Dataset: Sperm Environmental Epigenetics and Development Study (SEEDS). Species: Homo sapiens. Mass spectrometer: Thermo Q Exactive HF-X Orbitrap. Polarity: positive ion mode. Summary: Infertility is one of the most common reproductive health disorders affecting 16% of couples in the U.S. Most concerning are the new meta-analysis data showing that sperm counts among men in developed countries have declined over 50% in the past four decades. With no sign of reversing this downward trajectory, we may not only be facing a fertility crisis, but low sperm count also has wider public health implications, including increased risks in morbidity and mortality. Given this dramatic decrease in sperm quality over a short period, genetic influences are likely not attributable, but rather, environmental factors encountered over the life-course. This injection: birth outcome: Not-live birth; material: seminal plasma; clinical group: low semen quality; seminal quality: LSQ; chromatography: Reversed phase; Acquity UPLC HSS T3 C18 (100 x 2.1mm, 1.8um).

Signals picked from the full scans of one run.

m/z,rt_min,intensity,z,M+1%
162.989,9.72,4.2e6,-,-
192.980,9.72,2.6e6,-,-
237.110,9.72,1.2e6,-,-
421.222,9.72,1.2e6,-,-
461.215,9.72,9.2e5,-,-
403.212,9.72,8.3e5,-,-
297.167,9.72,5.3e5,-,-
145.050,9.72,4.9e5,-,-
463.317,9.74,2.1e6,-,-
317.211,9.77,1.6e7,-,-
353.232,9.77,1.3e7,-,-
380.280,9.77,1.1e7,1,23
299.201,9.77,9.7e6,-,-
335.222,9.77,6.7e6,-,-
409.190,9.77,3.9e6,-,-
183.099,9.77,1.5e6,-,-
465.333,9.77,1.1e6,-,-
209.115,9.79,2.9e6,-,-
464.301,9.79,2.7e6,-,-
466.317,9.79,2.5e6,-,-
391.209,9.79,2.1e6,-,-
351.217,9.79,1.2e6,1,19
197.003,9.79,6.8e5,-,-
164.990,9.79,3.8e5,-,-
297.185,9.79,3.5e5,-,-
807.174,9.79,3.4e5,-,-
807.425,9.82,5.4e5,-,-
164.988,9.85,6.1e5,-,-
164.988,9.85,4.5e5,-,-
169.122,9.90,5.3e5,-,-
464.301,9.93,3.8e6,1,26
293.136,9.93,5.2e5,-,-
134.118,9.95,1.4e7,-,-
299.201,9.95,1.3e7,-,-
409.190,9.95,1.0e7,-,-
84.960,9.95,9.0e6,-,-
123.081,9.95,1.6e6,-,-
302.233,9.95,1.3e6,-,-
164.980,9.95,1.2e6,-,-
105.070,9.95,6.8e5,-,-
